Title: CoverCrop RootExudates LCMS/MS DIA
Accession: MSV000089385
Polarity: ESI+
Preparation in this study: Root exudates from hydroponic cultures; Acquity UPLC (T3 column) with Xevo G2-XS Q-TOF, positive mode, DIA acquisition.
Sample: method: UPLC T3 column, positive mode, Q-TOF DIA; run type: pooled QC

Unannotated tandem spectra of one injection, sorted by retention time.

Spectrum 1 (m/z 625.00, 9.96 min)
ions = [(444.301, 205), (443.298, 999), (321.237, 93), (320.228, 106), (319.225, 567), (301.076, 96), (279.093, 248), (227.201, 142), (212.116, 129), (211.112, 851), (201.047, 230), (196.088, 235), (153.069, 95), (124.088, 82), (100.957, 89), (100.076, 135), (98.962, 258), (84.960, 231)]

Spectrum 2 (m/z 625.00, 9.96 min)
ions = [(444.302, 218), (443.298, 999), (321.238, 92), (320.228, 92), (319.225, 542), (301.076, 101), (279.094, 260), (227.201, 160), (212.115, 102), (211.112, 664), (201.046, 234), (196.089, 171), (124.087, 95), (105.070, 89), (100.958, 111), (100.076, 156), (98.962, 261), (84.960, 242)]

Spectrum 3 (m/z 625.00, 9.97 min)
ions = [(570.310, 95), (487.324, 159), (444.301, 215), (443.298, 999), (371.277, 138), (321.239, 100), (320.229, 117), (319.224, 527), (301.075, 134), (279.094, 297), (227.201, 160), (211.112, 460), (201.046, 264), (124.087, 109), (100.957, 111), (100.076, 162), (98.962, 280), (84.960, 265)]

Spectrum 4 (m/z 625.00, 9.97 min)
ions = [(487.324, 490), (444.302, 231), (443.298, 999), (371.277, 250), (327.250, 132), (324.326, 249), (321.238, 143), (319.224, 654), (301.076, 179), (279.095, 386), (227.201, 264), (211.113, 399), (201.047, 333), (124.087, 156), (100.957, 166), (100.076, 218), (98.961, 397), (84.960, 371)]

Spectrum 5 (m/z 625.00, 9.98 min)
ions = [(488.330, 240), (487.324, 999), (444.300, 196), (443.298, 765), (371.277, 380), (324.327, 565), (321.239, 209), (319.225, 746), (301.076, 234), (279.094, 525), (227.202, 359), (211.112, 280), (201.047, 524), (124.087, 196), (100.957, 205), (100.076, 342), (98.962, 524), (84.960, 493)]

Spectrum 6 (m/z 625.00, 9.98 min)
ions = [(529.366, 187), (488.329, 211), (487.325, 999), (443.298, 329), (371.277, 322), (325.329, 134), (324.327, 696), (321.240, 148), (319.225, 472), (301.077, 190), (279.094, 410), (227.201, 235), (201.047, 327), (124.088, 133), (100.957, 147), (100.076, 212), (98.962, 383), (84.960, 342)]

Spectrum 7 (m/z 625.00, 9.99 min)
ions = [(531.353, 133), (529.365, 205), (507.383, 132), (488.327, 238), (487.324, 999), (443.299, 138), (371.277, 259), (325.329, 158), (324.327, 770), (319.225, 380), (301.076, 136), (279.094, 322), (227.201, 238), (201.046, 258), (100.957, 135), (100.076, 183), (98.962, 324), (84.960, 304)]

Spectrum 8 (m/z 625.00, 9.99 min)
ions = [(531.351, 237), (529.364, 209), (507.383, 135), (488.328, 232), (487.325, 999), (371.278, 206), (325.329, 163), (324.327, 837), (319.225, 319), (301.076, 139), (279.094, 302), (227.202, 232), (201.047, 275), (105.071, 128), (100.957, 118), (100.077, 167), (98.962, 318), (84.960, 265)]

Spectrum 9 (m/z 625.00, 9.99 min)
ions = [(531.351, 403), (529.364, 215), (507.381, 154), (488.328, 227), (487.325, 999), (371.277, 166), (325.330, 180), (324.326, 860), (319.225, 330), (301.076, 168), (279.094, 363), (227.201, 248), (201.047, 328), (105.071, 156), (100.958, 135), (100.076, 164), (98.962, 307), (84.960, 295)]

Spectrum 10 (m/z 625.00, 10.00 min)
ions = [(548.296, 254), (532.356, 201), (531.350, 766), (529.364, 237), (526.282, 233), (507.383, 170), (504.268, 196), (488.329, 216), (487.324, 999), (324.326, 936), (319.224, 365), (279.093, 379), (227.200, 334), (201.047, 365), (105.070, 264), (100.076, 229), (98.962, 452), (84.960, 372)]

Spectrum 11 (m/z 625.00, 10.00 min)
ions = [(592.322, 187), (570.308, 241), (548.296, 298), (532.354, 257), (531.351, 999), (526.281, 278), (504.270, 244), (487.324, 619), (415.304, 224), (324.326, 621), (319.223, 351), (279.094, 410), (227.201, 366), (201.047, 385), (105.070, 331), (100.076, 235), (98.962, 426), (84.960, 345)]

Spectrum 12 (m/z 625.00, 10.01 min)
ions = [(592.322, 273), (575.376, 245), (570.310, 327), (548.797, 235), (548.296, 355), (532.355, 245), (531.351, 999), (526.283, 318), (487.325, 336), (415.303, 266), (324.327, 330), (319.225, 303), (279.094, 376), (227.201, 331), (201.047, 323), (105.070, 360), (98.962, 389), (84.960, 336)]
